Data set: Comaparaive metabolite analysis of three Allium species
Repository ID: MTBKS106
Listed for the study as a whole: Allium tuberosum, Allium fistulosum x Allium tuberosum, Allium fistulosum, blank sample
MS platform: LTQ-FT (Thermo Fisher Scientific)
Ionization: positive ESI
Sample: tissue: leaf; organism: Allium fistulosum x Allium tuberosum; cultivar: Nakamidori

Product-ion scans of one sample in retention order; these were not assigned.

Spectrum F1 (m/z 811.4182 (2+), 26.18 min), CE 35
# above 20% of base peak
736.5693,680.5856,679.8735
# 5-20%
1165.5569,1164.5679,793.1088,788.0844,737.5132,722.6245,666.0900

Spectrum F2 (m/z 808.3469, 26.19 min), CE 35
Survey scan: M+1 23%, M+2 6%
# above 20% of base peak
776.2609,646.2023,645.1218,614.1484
# 5-20%
775.1945,613.1000,493.2312,492.1746
# below 5%
790.3653,780.4262

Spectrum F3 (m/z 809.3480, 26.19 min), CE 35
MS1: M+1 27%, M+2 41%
# above 20% of base peak
776.1201,646.1122,614.2516
# 5-20%
780.4080,777.0934,680.2399,647.0716,645.0707,613.6006,493.2932

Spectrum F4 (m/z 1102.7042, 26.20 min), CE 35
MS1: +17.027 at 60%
# above 20% of base peak
1084.7074,666.2865,665.2936,647.2860,485.2599
# 5-20%
1083.7412,1044.3461,1043.4042,648.3922,486.2528

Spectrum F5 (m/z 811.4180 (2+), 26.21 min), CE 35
# above 20% of base peak
737.4570,736.5461,680.0727
# 5-20%
1165.5419,1164.5688,801.6973,788.0941,723.1252,681.0025,666.5566

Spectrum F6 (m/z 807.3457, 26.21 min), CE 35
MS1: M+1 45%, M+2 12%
# above 20% of base peak
645.1058,613.1904,492.1982
# 5-20%
775.1396
# below 5%
480.2217,460.2535

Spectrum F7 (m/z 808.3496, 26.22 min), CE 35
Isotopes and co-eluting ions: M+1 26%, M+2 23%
# above 20% of base peak
776.3046,646.0928,645.0738,614.1118
# 5-20%
790.2407,780.5270,775.2327,613.1487,493.3283,492.3790

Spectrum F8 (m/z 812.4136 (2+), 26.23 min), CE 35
# above 20% of base peak
1166.5934,789.0312,738.0457,737.3876,736.7742,681.0413,680.3246
# 5-20%
802.7299,723.5671,666.9077

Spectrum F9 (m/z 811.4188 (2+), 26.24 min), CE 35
# above 20% of base peak
1164.5392,788.1204,737.0563,736.3477,680.1332
# 5-20%
1165.5789,1065.4919,722.7000,681.0667,666.0778

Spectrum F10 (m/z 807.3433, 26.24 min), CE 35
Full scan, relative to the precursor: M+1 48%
# above 20% of base peak
775.2492,645.1371,613.3130,492.1670
# 5-20%
789.3188
# below 5%
742.8570,684.3607,652.0391,612.6214,480.0718

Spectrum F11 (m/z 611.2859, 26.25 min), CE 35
# above 20% of base peak
578.2133,449.2079,448.1818,398.2641,397.2625
# 5-20%
450.2142,437.1733,399.2776,366.2026,195.0555

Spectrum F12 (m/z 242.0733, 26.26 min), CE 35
# above 20% of base peak
229.7856,224.9605,224.0800,221.1724,205.9851,203.9878,201.0558,195.9552,156.1446,102.1141

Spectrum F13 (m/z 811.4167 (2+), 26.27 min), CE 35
# above 20% of base peak
736.6147,680.0779
# 5-20%
1165.5798,1164.5273,1065.4941,793.1876,788.1288,737.6405,680.9808,666.0901

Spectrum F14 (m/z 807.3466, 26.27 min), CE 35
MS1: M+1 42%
# above 20% of base peak
775.2807,645.2248,613.1343,492.2616
# 5-20%
789.1760,757.2941,684.1974,652.1757,644.6014,595.2138

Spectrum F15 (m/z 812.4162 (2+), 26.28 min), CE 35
# above 20% of base peak
788.9916,737.5769,736.8807,681.0621,680.2222
# 5-20%
1166.5657,1165.5537,794.1730,723.2926,666.6517

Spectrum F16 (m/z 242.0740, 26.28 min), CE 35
# above 20% of base peak
232.9276,224.1348,221.7423,220.1895,214.0004,211.9272,203.9984,200.9187,198.0820,137.0582

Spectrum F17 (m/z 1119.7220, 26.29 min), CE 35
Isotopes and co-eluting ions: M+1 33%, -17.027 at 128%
# above 20% of base peak
1082.3081,1021.6155,931.1240,918.0504,907.3495,903.9752,855.7314,837.3270,787.3181,607.3353

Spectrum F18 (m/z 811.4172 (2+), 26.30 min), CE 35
# above 20% of base peak
1164.4998,788.1292,737.0045,736.2756,722.6375,680.4891,679.7807,666.0979
# 5-20%
1165.5896,793.6031

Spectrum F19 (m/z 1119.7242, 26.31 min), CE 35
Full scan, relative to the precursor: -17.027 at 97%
# above 20% of base peak
1090.5309,1087.3729,1043.5713,1004.0491,941.3735,924.2871,917.1715,846.4897,838.4362,837.6792

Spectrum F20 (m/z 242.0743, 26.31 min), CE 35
# above 20% of base peak
224.0834,214.0361,205.9672,203.8267,201.0156,200.1144,198.1783,196.0466,167.9974,147.1384

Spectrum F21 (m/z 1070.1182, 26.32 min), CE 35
# above 20% of base peak
1032.3186
# 5-20%
1054.5985,1048.6035,1026.5880,1022.8556,1008.5682,977.5774,962.0494
# below 5%
1025.9858,943.4760

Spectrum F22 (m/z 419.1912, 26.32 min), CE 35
# above 20% of base peak
410.6861,407.8787,407.2444,397.3171,396.0526,382.2021,378.1454,373.7425,367.8520
# 5-20%
400.9533

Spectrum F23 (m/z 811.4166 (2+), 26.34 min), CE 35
# above 20% of base peak
1164.5959,788.1243,736.9803,736.3682,680.5255,679.7945
# 5-20%
1165.5988,793.2253,722.5892,666.5317

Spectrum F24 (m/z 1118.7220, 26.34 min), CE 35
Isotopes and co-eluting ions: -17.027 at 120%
# above 20% of base peak
1106.8184,1100.5273,1087.0420,1075.2439,1071.3428,1021.7605,895.9393,892.1141,837.6576,537.5701

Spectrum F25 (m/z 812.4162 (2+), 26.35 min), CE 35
# above 20% of base peak
789.0859,737.9989,737.1786,680.9997
# 5-20%
1166.5958,1165.5579,802.7430,723.6287,680.2484,666.9944

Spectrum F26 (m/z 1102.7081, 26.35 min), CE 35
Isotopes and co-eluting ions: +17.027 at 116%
# above 20% of base peak
1084.5471,666.2803,665.2286,647.3897
# 5-20%
1083.6023,1044.5237,1043.4313,648.3953,486.3120,485.3494

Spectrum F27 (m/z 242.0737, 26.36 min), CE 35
# above 20% of base peak
238.0663,230.8927,229.8962,224.0519,222.1974,204.0903,200.9747,198.2015,196.1846,169.2086

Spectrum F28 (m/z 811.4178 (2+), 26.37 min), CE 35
# above 20% of base peak
737.5137,736.6060,680.4857,679.8215
# 5-20%
1165.5287,1164.5295,1065.5018,788.0820,722.6526,666.0966

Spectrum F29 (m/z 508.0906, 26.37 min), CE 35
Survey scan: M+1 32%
# above 20% of base peak
493.1618,492.0440,489.9780,476.0985,463.0050,462.1822
# 5-20%
452.3864,427.4886,394.8588,370.8074

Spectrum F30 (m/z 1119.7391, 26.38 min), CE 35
# above 20% of base peak
1103.6510,1101.4216,1087.3962,1062.6475,1047.6123,1040.8438,973.1447,964.0881,929.4939,853.1907

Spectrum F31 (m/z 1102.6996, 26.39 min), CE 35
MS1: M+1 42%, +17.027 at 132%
# above 20% of base peak
1084.5505,1044.4548,666.2722,665.2617,648.2506,647.3076,485.2270
# 5-20%
1083.7552,892.3806,486.2686

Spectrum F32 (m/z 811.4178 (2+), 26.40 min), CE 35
# above 20% of base peak
1164.5551,788.7270,737.0392,736.2993,680.4202,679.8157,666.0502
# 5-20%
1165.5410,1065.5177,787.8007

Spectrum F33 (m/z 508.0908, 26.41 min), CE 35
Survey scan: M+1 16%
# above 20% of base peak
492.1991,490.0327,475.9009
# 5-20%
493.3819,491.5942,489.2210,479.3041,448.3336,423.8991,378.0218

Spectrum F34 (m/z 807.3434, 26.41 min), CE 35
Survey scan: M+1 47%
# above 20% of base peak
775.2094,645.1919,613.2410
# 5-20%
684.2145,652.2045,522.1378
# below 5%
492.1697,490.2036

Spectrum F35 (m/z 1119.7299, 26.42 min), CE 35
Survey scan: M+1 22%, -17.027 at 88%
# above 20% of base peak
1102.3420,1077.0374,1059.5769,1038.7157,1032.2122,1015.4946,1012.2288,957.3268,930.2274,883.3682

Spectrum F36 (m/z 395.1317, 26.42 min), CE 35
# above 20% of base peak
380.8313,379.9874,378.8624,376.9037
# 5-20%
377.8888,372.4305,363.1902,339.0806,322.9699,310.9926

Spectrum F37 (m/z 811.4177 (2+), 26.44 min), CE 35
# above 20% of base peak
736.6061,680.6064,679.8803
# 5-20%
1164.5609,793.1610,788.5671,787.8298,737.4931,722.6744,666.0753

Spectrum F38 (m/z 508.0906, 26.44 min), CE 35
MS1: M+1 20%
# above 20% of base peak
491.7171,490.1846,476.0135
# 5-20%
489.2193,484.7831,466.8410,450.2014,418.2742,396.2342,376.9675

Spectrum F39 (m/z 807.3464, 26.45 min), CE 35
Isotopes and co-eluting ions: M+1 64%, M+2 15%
# above 20% of base peak
775.2402,645.2454,613.1650
# 5-20%
684.1716,652.2181
# below 5%
644.6365,522.2405

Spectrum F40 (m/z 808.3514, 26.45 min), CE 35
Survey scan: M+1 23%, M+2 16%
# above 20% of base peak
776.2143,775.2592,645.1691,614.2996,613.2341
# 5-20%
684.1767,652.2028,646.2492
# below 5%
685.3546,653.2691

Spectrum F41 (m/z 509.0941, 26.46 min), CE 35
# above 20% of base peak
491.0565,477.2107,462.1176
# 5-20%
499.5366,493.1021,492.1866,480.9957,471.3325,463.0473,404.2088

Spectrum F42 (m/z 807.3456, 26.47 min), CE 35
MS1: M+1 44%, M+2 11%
# above 20% of base peak
775.2066,645.1866,613.1994
# 5-20%
684.2717,652.3248
# below 5%
522.1439,492.1811

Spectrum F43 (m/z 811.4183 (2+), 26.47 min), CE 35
# above 20% of base peak
1164.5474,788.1008,737.1246,736.3423,722.5815,680.5644,679.8827
# 5-20%
1221.5291,1165.5619,665.8267

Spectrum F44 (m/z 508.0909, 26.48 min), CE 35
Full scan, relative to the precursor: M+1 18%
# above 20% of base peak
492.1145,490.1563,477.2982,476.1165,462.0015,444.9763
# 5-20%
490.9206,475.0153,464.3861,365.3127

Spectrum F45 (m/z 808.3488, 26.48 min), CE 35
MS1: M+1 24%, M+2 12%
# above 20% of base peak
776.3689,775.2641,645.2033,613.1937
# 5-20%
684.2261,652.2359,646.2811,614.2305
# below 5%
685.3137,653.2637

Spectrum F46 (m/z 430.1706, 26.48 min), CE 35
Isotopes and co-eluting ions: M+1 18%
# above 20% of base peak
377.0275,358.9818,273.1980,266.0131,255.0779,248.0907,231.1739,207.0252,189.1684
# 5-20%
161.0839

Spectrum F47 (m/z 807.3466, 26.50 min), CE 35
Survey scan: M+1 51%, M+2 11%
# above 20% of base peak
775.2510,645.1593,613.2335
# 5-20%
684.1529
# below 5%
652.0927

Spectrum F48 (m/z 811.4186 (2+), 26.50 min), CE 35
# above 20% of base peak
1164.5839,788.0779,737.0395,736.3443,680.1159,666.0566
# 5-20%
1165.5707,1065.4802,722.5728,680.9947

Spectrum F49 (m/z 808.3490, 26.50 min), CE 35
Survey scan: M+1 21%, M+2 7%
# above 20% of base peak
776.2448,775.2381,645.1934,613.2092
# 5-20%
684.1902,646.2559,614.2480
# below 5%
685.1833,652.1906,522.1682

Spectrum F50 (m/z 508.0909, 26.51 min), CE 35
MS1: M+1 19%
# above 20% of base peak
492.0278,490.2373,476.1182
# 5-20%
489.5260,474.9475,466.7957,462.1354,448.9494,445.1902,416.0245

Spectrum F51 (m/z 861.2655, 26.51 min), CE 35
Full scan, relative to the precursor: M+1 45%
# above 20% of base peak
829.2642,699.1624,698.3511,667.0464
# 5-20%
828.2574,738.1504,706.1329,576.0788
# below 5%
737.4031,534.0617

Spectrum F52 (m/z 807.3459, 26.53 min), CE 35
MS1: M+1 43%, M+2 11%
# above 20% of base peak
775.2098,613.1606
# 5-20%
684.2161,645.2115
# below 5%
652.3021

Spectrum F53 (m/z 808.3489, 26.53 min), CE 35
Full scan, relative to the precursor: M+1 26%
# above 20% of base peak
776.2303,775.2397,645.1556,613.1838
# 5-20%
684.2036,646.2576,614.3345
# below 5%
652.1974

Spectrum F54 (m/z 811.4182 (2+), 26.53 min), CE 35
# above 20% of base peak
736.5828,680.0915
# 5-20%
1164.5156,1065.5261,788.1316,737.5343,722.6600,681.0778,666.5493,665.7547

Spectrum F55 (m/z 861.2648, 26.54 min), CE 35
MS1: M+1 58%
# above 20% of base peak
829.2322,699.2889,698.6649,667.1751
# 5-20%
828.3209,738.1672,666.5301,576.1367,534.1547
# below 5%
546.0220

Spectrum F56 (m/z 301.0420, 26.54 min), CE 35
# above 20% of base peak
236.8352,210.7981,163.0503,147.0172,137.0354
# 5-20%
236.2116,178.9716
# below 5%
260.0355,209.9119,162.1377

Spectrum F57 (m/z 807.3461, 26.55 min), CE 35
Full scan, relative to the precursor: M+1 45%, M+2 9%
# above 20% of base peak
775.2365,613.3109
# 5-20%
645.1968
# below 5%
684.1929,652.2399

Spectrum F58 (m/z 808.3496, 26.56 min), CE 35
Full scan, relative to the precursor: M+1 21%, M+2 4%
# above 20% of base peak
776.2234,775.2409,613.1716
# 5-20%
684.1584,652.2032,645.1531,614.3389
# below 5%
685.1298,646.2318

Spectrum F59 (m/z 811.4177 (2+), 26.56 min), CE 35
# above 20% of base peak
736.5563,680.0786
# 5-20%
1165.6283,1164.5400,801.6636,788.1038,737.4875,722.6051,681.0248,665.8082

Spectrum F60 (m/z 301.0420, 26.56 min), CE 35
# above 20% of base peak
236.7631,210.7563,162.9972,146.9941,137.0382
# 5-20%
179.0279,162.1775
# below 5%
259.8308,235.9198,105.0131

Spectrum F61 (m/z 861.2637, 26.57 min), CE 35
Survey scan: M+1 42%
# above 20% of base peak
829.2265,699.1480,667.1541
# 5-20%
828.2808,738.1560,698.3932,576.1192
# below 5%
706.1490,546.1447,534.1292

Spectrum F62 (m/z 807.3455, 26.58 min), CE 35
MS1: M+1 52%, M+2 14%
# above 20% of base peak
775.2271,613.2090
# 5-20%
684.2358,652.2493,645.1389

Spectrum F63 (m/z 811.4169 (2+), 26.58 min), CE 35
# above 20% of base peak
736.5826,680.0460
# 5-20%
1165.5356,1164.5464,788.1520,737.5226,722.6675,681.0435,666.5477,665.7936

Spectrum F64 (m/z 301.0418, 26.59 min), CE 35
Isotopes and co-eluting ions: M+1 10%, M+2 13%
# above 20% of base peak
236.9533,210.9241,163.0954,147.0268,137.0376
# 5-20%
236.2700,178.9403,162.1855
# below 5%
259.9804,105.0945

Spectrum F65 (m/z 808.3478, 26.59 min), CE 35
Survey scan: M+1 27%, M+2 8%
# above 20% of base peak
776.3245,775.2554,613.2075
# 5-20%
684.1725,646.2750,645.2148,614.3193
# below 5%
685.2034,652.2245

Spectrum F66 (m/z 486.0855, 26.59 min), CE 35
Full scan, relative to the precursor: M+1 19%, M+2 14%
# above 20% of base peak
356.8610,348.1436,219.0954
# 5-20%
410.9488,380.0290,308.1266,202.0315,179.1516
# below 5%
251.0283,162.0965

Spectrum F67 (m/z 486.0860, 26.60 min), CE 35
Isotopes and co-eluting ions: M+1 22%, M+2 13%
# above 20% of base peak
356.8654,348.1181,219.1856
# 5-20%
410.9199,380.1276,308.1600,202.0798,179.0523
# below 5%
251.1071,161.9799

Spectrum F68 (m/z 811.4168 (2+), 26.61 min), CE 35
# above 20% of base peak
737.5070,736.6014,680.0610
# 5-20%
1165.5619,1164.5614,788.5814,787.7792,723.0400,681.0218,666.0283

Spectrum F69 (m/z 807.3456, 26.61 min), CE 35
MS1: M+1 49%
# above 20% of base peak
775.1849,613.1884
# 5-20%
684.1646,645.1685
# below 5%
652.3245

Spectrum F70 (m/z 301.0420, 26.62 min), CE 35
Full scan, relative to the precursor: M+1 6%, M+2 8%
# above 20% of base peak
237.0051,210.8150,163.1004,146.9045,136.9756
# 5-20%
210.1385,178.9565,162.2127
# below 5%
259.8805,153.0289

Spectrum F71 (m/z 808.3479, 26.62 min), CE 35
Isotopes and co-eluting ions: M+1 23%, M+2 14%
# above 20% of base peak
776.2527,775.2587,614.2790,613.1935
# 5-20%
684.1294,652.2281,646.2850,645.1434
# below 5%
685.2025,653.2996

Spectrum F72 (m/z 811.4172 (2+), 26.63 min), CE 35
# above 20% of base peak
736.5726,680.1401
# 5-20%
1221.6351,1165.5228,1164.4878,788.1144,737.4353,722.6204,681.0494,666.0953

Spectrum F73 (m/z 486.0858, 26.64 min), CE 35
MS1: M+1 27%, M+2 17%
# above 20% of base peak
356.8625,348.1216,219.1008
# 5-20%
411.0037,380.1652,308.0879,201.9897,179.0804
# below 5%
251.1636,162.0512

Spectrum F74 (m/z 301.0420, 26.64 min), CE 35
# above 20% of base peak
236.8343,210.9821,179.0397,163.0909,147.1046,137.0759
# 5-20%
259.9902,236.1214,162.2131
# below 5%
242.8194

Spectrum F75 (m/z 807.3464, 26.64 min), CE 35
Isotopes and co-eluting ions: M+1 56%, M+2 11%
# above 20% of base peak
775.2299,613.2538
# 5-20%
684.2387,645.1682
# below 5%
757.2867,652.2845,595.0510,522.2880

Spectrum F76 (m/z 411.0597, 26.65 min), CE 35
# above 20% of base peak
396.0543,394.9297,393.2505,392.2466,305.1248
# 5-20%
387.7404,381.1288,364.1275,350.7279,320.3678

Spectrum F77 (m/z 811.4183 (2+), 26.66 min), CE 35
# above 20% of base peak
1164.5444,788.0554,737.0126,736.3032,680.0441,666.1140
# 5-20%
1165.6180,723.1126,722.4624,681.0579

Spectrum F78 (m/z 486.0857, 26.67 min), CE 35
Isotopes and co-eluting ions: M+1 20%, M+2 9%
# above 20% of base peak
356.8665,348.1319,219.1049
# 5-20%
410.9110,380.0739,308.0612,202.0087,179.1095,161.9889
# below 5%
251.0321

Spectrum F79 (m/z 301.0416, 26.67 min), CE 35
# above 20% of base peak
259.9998,243.0240,236.8283,210.8031,163.0046,137.1021
# 5-20%
284.8935,255.0359,185.0128,147.1481

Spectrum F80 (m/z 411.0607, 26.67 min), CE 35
# above 20% of base peak
395.7538,394.8905,393.1138,305.0185
# 5-20%
411.0620,398.9281,383.0885,367.1501,322.8177,321.2109

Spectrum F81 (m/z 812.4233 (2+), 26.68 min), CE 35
# above 20% of base peak
738.0406,737.3807,736.6586,680.9370,680.1889
# 5-20%
1166.5403,1165.5266,802.7887,788.7905,723.2372

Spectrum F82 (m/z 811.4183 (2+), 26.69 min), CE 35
# above 20% of base peak
736.6270,680.1214
# 5-20%
1165.5232,1164.5338,1065.4623,793.5656,788.1603,737.6371,723.1201,666.0806

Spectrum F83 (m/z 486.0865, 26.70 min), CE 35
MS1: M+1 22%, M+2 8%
# above 20% of base peak
356.9605,348.1409,219.1819
# 5-20%
410.9807,380.1438,308.0670,202.0929,179.0533
# below 5%
251.0731,162.1105

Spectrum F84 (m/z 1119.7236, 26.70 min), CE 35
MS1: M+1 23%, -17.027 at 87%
# above 20% of base peak
1061.6099,989.4346,943.9187,932.9949,829.4708,822.4623,795.3179,788.2197,740.9172,339.3372

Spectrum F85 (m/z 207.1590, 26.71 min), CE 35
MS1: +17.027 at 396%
# above 20% of base peak
191.0048,151.1567,145.0531,133.0299
# below 5%
193.0147,191.9988

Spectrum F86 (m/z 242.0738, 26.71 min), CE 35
# above 20% of base peak
232.8952,230.9331,224.1510,223.2558,222.0551,214.0387,206.0051,201.0459,196.0650,183.1385

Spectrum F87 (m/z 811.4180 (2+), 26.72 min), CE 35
# above 20% of base peak
736.5529,680.0726
# 5-20%
1165.5315,1164.5276,788.5611,787.8503,737.5211,722.6058,680.9918,666.1038

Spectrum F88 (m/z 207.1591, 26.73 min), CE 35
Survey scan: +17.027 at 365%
# above 20% of base peak
191.0096,151.0422,145.1070,133.0693,89.0320
# 5-20%
193.0600
# below 5%
192.0192

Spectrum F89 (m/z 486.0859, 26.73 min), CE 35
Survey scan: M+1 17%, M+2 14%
# above 20% of base peak
356.8915,348.0895,219.0499
# 5-20%
410.9859,380.0833,308.1999,202.1250,179.0860,162.0858
# below 5%
350.0663

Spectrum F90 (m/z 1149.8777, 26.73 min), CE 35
# above 20% of base peak
1127.0571,1126.3708,1109.2377,1106.4606,1094.9802,1020.4727,1011.2266,996.1440,609.3997
# 5-20%
916.8905

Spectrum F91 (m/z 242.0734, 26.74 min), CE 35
# above 20% of base peak
224.1131,223.2252,222.0560,214.1174,206.1104,203.9729,201.1747,200.2373,184.1824,138.1576

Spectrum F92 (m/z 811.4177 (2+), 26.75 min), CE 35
# above 20% of base peak
736.5847,680.1424
# 5-20%
1221.6147,1165.5486,1164.5435,1065.4452,788.0875,737.5353,723.1526,681.0449

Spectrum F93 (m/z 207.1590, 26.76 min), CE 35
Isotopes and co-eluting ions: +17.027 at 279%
# above 20% of base peak
191.0623,151.0925,145.1186,133.1311
# below 5%
193.0848,192.0788,101.1109

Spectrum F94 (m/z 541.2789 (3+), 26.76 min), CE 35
# above 20% of base peak
736.9495,736.2963,491.3609
# 5-20%
525.7997,509.6939
# below 5%
680.4854,679.8555,582.9670,525.0312,497.6140

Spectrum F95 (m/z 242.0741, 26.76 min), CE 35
# above 20% of base peak
231.0190,224.2803,222.0424,221.2453,214.1685,206.0573,203.1788,201.1106,199.1170,185.1752

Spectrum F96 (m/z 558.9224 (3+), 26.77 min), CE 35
# above 20% of base peak
503.2864,471.7923,462.4123
# 5-20%
547.4234,546.7355,509.7786,509.0859,504.0478,465.9263,456.2897

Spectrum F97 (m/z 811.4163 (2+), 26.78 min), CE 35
# above 20% of base peak
736.5894,680.1224
# 5-20%
1221.5428,1165.5730,1164.5631,793.1403,788.0700,737.4915,722.6243,666.0681

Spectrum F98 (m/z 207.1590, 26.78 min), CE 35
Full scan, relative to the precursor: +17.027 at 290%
# above 20% of base peak
191.0038,151.1499,145.1146,133.0474
# 5-20%
193.0990,89.0907
# below 5%
192.0579,119.0531,100.8741

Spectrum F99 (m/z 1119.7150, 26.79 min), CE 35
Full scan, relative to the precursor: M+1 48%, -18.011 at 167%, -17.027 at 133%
# above 20% of base peak
1102.9551,1097.1821,1093.6393,1064.5781,957.5352,926.6163,755.1479,589.3337,570.0204,563.0569

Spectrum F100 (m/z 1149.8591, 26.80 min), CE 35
# above 20% of base peak
1132.8269,1126.9919,1126.2651,1084.1698,1020.7510,982.0353,960.6844,928.5066,609.5530,450.0873
